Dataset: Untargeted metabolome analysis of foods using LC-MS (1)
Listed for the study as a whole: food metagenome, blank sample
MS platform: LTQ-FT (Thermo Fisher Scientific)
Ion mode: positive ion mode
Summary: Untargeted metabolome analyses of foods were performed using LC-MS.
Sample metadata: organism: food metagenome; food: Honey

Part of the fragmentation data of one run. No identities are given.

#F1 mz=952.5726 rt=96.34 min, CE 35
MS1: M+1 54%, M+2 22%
MZ: 936.374,935.381,891.097,857.818,831.359,727.378,477.268,463.196,373.337,329.278,307.079
Abundance: 4,100,4,5,31,7,6,4,5,17,5

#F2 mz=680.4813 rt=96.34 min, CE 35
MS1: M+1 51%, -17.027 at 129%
MZ: 665.674,664.187,663.476,662.818,631.835,630.594,601.740,559.174,544.893,543.453,509.411,507.700,473.503,431.139,376.133,307.037,298.046,267.922
Abundance: 26,23,92,100,17,24,15,27,46,11,14,15,26,21,38,37,89,15

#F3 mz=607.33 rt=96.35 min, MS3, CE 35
MZ: 551.436,550.828,495.364
Abundance: 100,8,35

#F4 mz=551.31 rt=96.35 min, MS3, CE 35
MZ: 495.393
Abundance: 100

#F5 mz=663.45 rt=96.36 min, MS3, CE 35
MZ: 607.325,551.415,495.281
Abundance: 100,52,9

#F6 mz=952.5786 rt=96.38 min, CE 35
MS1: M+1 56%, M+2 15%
MZ: 935.884,935.270,913.560,891.321,847.423,831.328,829.442,759.284,726.744,709.022,655.441,521.058,477.407,459.693,415.381,397.076,373.304,329.181
Abundance: 7,100,11,4,9,20,7,4,4,4,6,6,4,4,10,8,9,19

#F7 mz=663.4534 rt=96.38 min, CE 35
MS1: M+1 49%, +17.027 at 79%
MZ: 607.287,551.401,495.393
Abundance: 100,42,5

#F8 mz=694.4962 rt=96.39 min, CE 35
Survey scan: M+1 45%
MZ: 663.387,607.311
Abundance: 100,6

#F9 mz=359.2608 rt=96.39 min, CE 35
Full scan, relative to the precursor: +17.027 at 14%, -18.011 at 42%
MZ: 341.333,315.254,265.237
Abundance: 100,4,11

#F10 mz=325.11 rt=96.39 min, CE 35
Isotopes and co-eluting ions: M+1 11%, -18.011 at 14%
MZ: 307.316,288.941,283.108,271.021,269.165,268.121,265.166,262.233,259.113,257.995,255.063,252.160,222.961,216.973,162.797
Abundance: 53,100,5,13,95,58,7,4,8,5,3,5,9,4,13

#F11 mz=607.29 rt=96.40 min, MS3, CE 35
MZ: 551.361,495.296
Abundance: 100,26

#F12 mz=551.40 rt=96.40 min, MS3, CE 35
MZ: 495.414
Abundance: 100

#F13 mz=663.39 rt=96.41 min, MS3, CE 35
MZ: 607.365,551.368,495.354
Abundance: 100,51,9

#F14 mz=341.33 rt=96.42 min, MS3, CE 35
MZ: 323.261,299.265,285.176,253.388,251.324,247.066,245.336,233.191,229.275,224.882,222.989,201.169,187.043,177.178,173.165,135.044,131.033,120.921
Abundance: 41,40,7,41,83,22,13,100,9,7,28,13,7,13,24,59,17,37

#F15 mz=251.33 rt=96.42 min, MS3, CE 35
MZ: 191.066,149.141,136.777,125.041,120.929,110.853,109.060,97.049,94.937
Abundance: 21,21,39,68,73,70,27,77,100

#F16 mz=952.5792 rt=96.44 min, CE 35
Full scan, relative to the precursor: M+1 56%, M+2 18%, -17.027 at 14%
MZ: 935.244,847.490,831.411,743.534,727.365,681.223,477.300,460.800,419.275,353.042,329.189,309.240
Abundance: 100,4,20,4,4,4,13,4,3,3,13,4

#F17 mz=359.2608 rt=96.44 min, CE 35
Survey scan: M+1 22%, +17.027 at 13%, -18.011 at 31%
MZ: 341.251,323.249,315.251,265.328,251.180
Abundance: 100,3,4,15,38

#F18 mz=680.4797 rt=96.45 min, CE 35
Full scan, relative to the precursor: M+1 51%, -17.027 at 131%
MZ: 663.638,662.567,650.495,637.581,635.667,634.266,618.331,609.849,597.349,593.371,591.577,542.741,540.377,526.451,517.964,341.267,333.188,305.121
Abundance: 59,79,46,21,100,84,20,23,31,18,35,86,36,59,28,22,26,68

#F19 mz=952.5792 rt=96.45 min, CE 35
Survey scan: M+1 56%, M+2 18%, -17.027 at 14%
MZ: 936.405,935.379,832.693,831.627,727.210,656.327,638.272,567.138,552.309,507.412,463.870,441.093,431.347,415.695,373.194,353.390,330.335,329.332
Abundance: 100,35,8,25,10,5,7,6,4,6,6,4,6,9,7,6,8,8

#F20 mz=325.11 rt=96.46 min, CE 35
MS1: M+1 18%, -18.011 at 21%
MZ: 307.122,288.844,271.222,269.198,268.160,258.909,144.880
Abundance: 15,41,11,48,100,6,4

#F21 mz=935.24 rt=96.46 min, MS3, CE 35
MZ: 831.290,722.566
Abundance: 100,23

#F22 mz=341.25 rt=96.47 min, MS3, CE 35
MZ: 323.323,299.246,267.450,251.312,247.239,235.249,233.221,215.024,187.030,175.294,173.099,161.144,159.102,149.086,145.083,135.061,121.093,107.046
Abundance: 67,6,7,100,39,8,71,9,15,8,50,9,17,11,9,20,39,8

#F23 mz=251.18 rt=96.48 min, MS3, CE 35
MZ: 233.557,232.911,213.424,177.138,149.352,134.888,124.819,121.031,112.952
Abundance: 92,56,18,24,32,36,44,100,36

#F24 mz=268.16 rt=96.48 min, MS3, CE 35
MZ: 252.394,212.112
Abundance: 10,100

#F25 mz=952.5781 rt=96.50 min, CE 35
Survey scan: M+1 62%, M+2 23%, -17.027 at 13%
MZ: 936.322,935.646,892.305,832.286,831.272,788.561,786.359,728.177,611.301,566.404,549.142,478.380,477.353,431.456,398.342,330.186,329.046,311.325
Abundance: 100,16,4,16,16,4,3,4,6,6,6,9,7,4,4,5,7,4

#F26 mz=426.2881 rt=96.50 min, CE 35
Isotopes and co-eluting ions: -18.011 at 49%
MZ: 408.072,396.374,395.382,392.210,380.210,366.230,357.236,341.208,339.195,332.333,314.071,299.168,281.338,269.281,267.129,265.128,215.194,133.015
Abundance: 100,17,25,19,8,28,68,16,40,12,8,20,43,22,12,13,12,12

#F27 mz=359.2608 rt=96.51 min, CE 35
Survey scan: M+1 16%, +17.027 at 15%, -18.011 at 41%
MZ: 341.346,315.383,265.154,251.231,247.260
Abundance: 100,5,17,30,4

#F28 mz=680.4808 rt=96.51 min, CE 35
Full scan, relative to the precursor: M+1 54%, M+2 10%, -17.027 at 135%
MZ: 663.360,662.387,643.812,637.682,633.798,624.734,621.494,618.449,592.477,571.762,545.234,544.214,540.128,456.201,397.051,388.745,348.908,335.063
Abundance: 100,44,9,14,8,15,18,10,14,11,6,4,19,17,21,15,13,13

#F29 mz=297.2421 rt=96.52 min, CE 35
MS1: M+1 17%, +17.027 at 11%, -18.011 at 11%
MZ: 279.226,261.178,239.231,197.012,139.158
Abundance: 100,5,12,6,3

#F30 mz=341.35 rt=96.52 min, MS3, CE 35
MZ: 323.448,313.410,259.326,251.318,247.336,233.237,231.250,176.943,175.032,173.043,171.245,160.328,158.720,149.182,136.973,135.169,120.929,106.950
Abundance: 62,23,23,99,75,100,29,20,13,81,13,13,21,38,19,34,35,17

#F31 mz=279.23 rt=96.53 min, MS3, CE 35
MZ: 261.271,243.447,236.780,231.351,221.098,217.179,205.101,203.162,182.941,149.096,135.044,133.020,120.736,108.918,107.130,98.875,96.841,83.147
Abundance: 57,19,15,10,100,4,7,14,56,10,14,10,5,4,10,5,18,9

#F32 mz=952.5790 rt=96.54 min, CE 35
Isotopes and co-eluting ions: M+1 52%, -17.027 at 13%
MZ: 936.421,935.813,832.464,831.459,744.565,728.284,697.558,524.141,522.064,521.372,503.580,479.075,476.993,356.424,340.422,329.104,315.114,312.276
Abundance: 100,20,31,24,6,16,11,18,7,14,8,9,7,8,15,6,11,8

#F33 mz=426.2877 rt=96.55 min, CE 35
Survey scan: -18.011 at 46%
MZ: 409.496,408.237,390.808,366.288,359.060,357.171,339.381,299.140,290.155,276.204,263.127,232.046,213.768,139.060
Abundance: 30,100,20,59,33,17,64,17,10,12,70,36,24,52

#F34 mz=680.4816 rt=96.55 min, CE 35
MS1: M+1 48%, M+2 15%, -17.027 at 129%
MZ: 663.103,644.091,621.162,619.606,574.570,563.541,469.723,377.302,247.300
Abundance: 100,10,41,12,35,47,18,35,31

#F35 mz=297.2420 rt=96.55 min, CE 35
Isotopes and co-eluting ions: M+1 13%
MZ: 279.208,257.144,239.210,237.989,200.981,196.978,138.979
Abundance: 100,4,14,4,5,9,4

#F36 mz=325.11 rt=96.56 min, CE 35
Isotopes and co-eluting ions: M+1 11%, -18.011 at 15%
MZ: 307.156,294.308,288.870,284.030,282.019,271.047,269.211,268.174,259.037,253.304,243.200,228.884,223.165,220.834,216.226,192.800,175.898,156.821
Abundance: 60,6,74,4,5,8,100,87,16,4,10,6,13,7,10,4,5,5

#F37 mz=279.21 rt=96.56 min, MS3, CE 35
MZ: 261.246,251.202,243.234,237.333,221.241,209.930,202.958,193.359,190.307,183.014,168.958,165.093,161.041,149.074,136.821,131.165,119.198,108.694
Abundance: 31,8,17,26,100,15,38,5,13,29,7,7,6,13,9,5,4,7

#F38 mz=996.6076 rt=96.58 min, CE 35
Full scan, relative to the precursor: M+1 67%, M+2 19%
MZ: 979.286,950.023,875.476,787.267,715.173,521.054,503.466,477.223,445.095,440.914,399.219,329.318
Abundance: 100,4,22,11,8,3,9,40,6,7,8,11

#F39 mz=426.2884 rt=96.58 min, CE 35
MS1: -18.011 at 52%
MZ: 409.418,408.001,394.991,390.801,366.189,357.409,339.154,336.145,314.310,307.073,294.286,281.130,272.335,266.937,195.010,185.132,172.916,133.041
Abundance: 19,100,13,26,17,9,43,11,10,16,6,9,7,16,5,24,8,6

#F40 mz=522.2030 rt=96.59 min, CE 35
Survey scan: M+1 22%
MZ: 504.983,503.394,497.465,486.896,483.476,473.308,447.430,436.763,407.379,381.146,354.954,324.922
Abundance: 82,36,100,58,19,23,70,40,67,8,6,8

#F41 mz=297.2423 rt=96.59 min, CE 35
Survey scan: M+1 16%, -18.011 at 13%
MZ: 279.148,261.193,239.174,221.226,196.957,138.824
Abundance: 100,5,18,4,7,7

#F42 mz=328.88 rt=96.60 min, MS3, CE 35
MZ: 272.896,217.160,212.688,209.499,185.162
Abundance: 100,52,72,96,28

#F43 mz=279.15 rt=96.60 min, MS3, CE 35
MZ: 261.348,243.237,237.357,221.237,211.086,209.332,203.186,183.141,177.277,165.086,156.981,147.111,141.103,137.112,133.195,108.940,105.206,98.997
Abundance: 28,27,31,100,7,7,17,10,8,5,5,10,6,17,6,7,9,9

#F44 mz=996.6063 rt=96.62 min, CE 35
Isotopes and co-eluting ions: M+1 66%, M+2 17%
MZ: 979.349,977.602,875.448,831.466,771.425,735.959,681.442,529.242,523.068,519.382,477.362,445.361,400.953,375.327,357.430,331.304,329.410,327.364
Abundance: 100,4,43,7,5,3,5,11,4,6,24,8,8,4,4,4,10,4

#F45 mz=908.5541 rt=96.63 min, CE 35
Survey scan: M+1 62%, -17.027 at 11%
MZ: 891.295,803.483,787.213,743.297,699.427,683.344,671.126,639.325,593.304,477.201,419.249,375.192,373.193,329.258,295.300
Abundance: 100,7,36,5,3,7,3,4,5,9,4,6,5,20,4

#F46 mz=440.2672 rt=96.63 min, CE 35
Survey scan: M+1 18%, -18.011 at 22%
MZ: 423.130,422.153,404.914,403.710,399.415,398.283,394.126,393.199,386.706,384.162,372.913,369.249,353.339,335.193,295.122,260.854,185.234,167.872
Abundance: 8,100,15,17,9,7,15,8,51,15,8,13,7,8,8,8,16,7

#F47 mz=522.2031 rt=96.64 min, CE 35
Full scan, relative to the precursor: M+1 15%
MZ: 504.970,503.274,487.199,472.441,468.794,444.904,433.308,415.352,378.145,363.436,360.186,325.033,281.257,263.175
Abundance: 73,57,20,47,82,45,100,15,22,27,38,40,95,40

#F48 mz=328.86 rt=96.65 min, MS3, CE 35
MZ: 273.247,268.909,158.430
Abundance: 42,38,100

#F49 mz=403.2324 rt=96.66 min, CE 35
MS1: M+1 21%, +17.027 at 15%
MZ: 361.056,328.987,273.090,235.216
Abundance: 14,100,6,3

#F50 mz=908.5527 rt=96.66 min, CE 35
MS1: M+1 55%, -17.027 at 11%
MZ: 891.837,891.198,847.323,787.380,785.412,683.383,655.427,637.566,628.405,611.139,592.865,441.453,329.280,311.001
Abundance: 8,100,5,41,8,6,7,3,6,6,4,6,10,5

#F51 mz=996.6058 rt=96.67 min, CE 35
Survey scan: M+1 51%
MZ: 979.362,935.303,891.596,875.442,873.427,828.766,787.346,785.046,771.308,699.013,682.668,529.447,521.146,507.261,479.188,477.303,353.154,329.320
Abundance: 100,8,5,41,10,7,5,14,5,7,7,4,5,6,4,15,14,20

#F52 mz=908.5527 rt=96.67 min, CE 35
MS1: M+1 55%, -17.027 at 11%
MZ: 892.368,891.697,890.662,848.183,804.341,788.417,787.393,744.539,699.698,684.477,565.224,478.198,477.105,441.295,416.236,330.217,329.000,313.246
Abundance: 100,87,13,17,10,26,27,9,7,12,6,9,11,10,6,10,12,9

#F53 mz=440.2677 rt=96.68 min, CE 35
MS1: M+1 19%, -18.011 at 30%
MZ: 422.112,413.721,404.772,399.188,386.762,384.440,357.121,339.315,328.174,310.087,285.924,235.027,225.232,205.138,190.856,179.004,163.153,159.164
Abundance: 100,6,18,6,25,30,7,21,7,8,6,9,12,20,10,8,12,9

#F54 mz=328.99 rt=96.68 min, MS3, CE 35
MZ: 273.009,258.924,216.911,212.996
Abundance: 100,12,33,45

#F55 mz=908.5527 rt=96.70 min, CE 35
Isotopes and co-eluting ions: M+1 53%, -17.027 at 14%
MZ: 891.303,847.222,808.380,803.452,787.294,697.186,683.978,683.000,598.158,563.158,523.232,521.038,485.386,477.128,461.409,415.379,313.120,311.217
Abundance: 100,4,6,3,53,9,3,6,5,8,6,11,4,12,7,5,4,4

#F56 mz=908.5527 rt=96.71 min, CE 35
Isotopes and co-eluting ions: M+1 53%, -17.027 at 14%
MZ: 892.305,891.284,804.558,788.400,787.198,731.304,697.303,684.312,521.996,508.115,503.456,477.153,463.190,419.304,373.211,329.168,313.354,308.858
Abundance: 100,47,4,38,15,5,4,14,11,4,5,5,5,8,4,4,4,4

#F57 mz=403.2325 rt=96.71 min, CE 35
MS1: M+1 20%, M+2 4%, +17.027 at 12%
MZ: 386.077,362.048,361.333,355.164,330.043,328.960,273.853,272.939,269.762
Abundance: 5,16,3,6,100,19,12,5,6

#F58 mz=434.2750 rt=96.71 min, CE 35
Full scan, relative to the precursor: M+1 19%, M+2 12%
MZ: 402.975,328.989
Abundance: 100,17

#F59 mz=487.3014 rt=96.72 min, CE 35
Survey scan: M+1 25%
MZ: 479.081,469.341,468.289,455.708,451.880,445.728,441.097,401.305,351.032,329.123,285.067,283.274,211.089
Abundance: 13,67,12,13,30,15,100,42,15,67,25,66,70

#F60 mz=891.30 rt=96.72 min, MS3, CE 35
MZ: 786.758,683.289,550.863,373.314,286.465,245.891
Abundance: 100,55,64,46,59,82
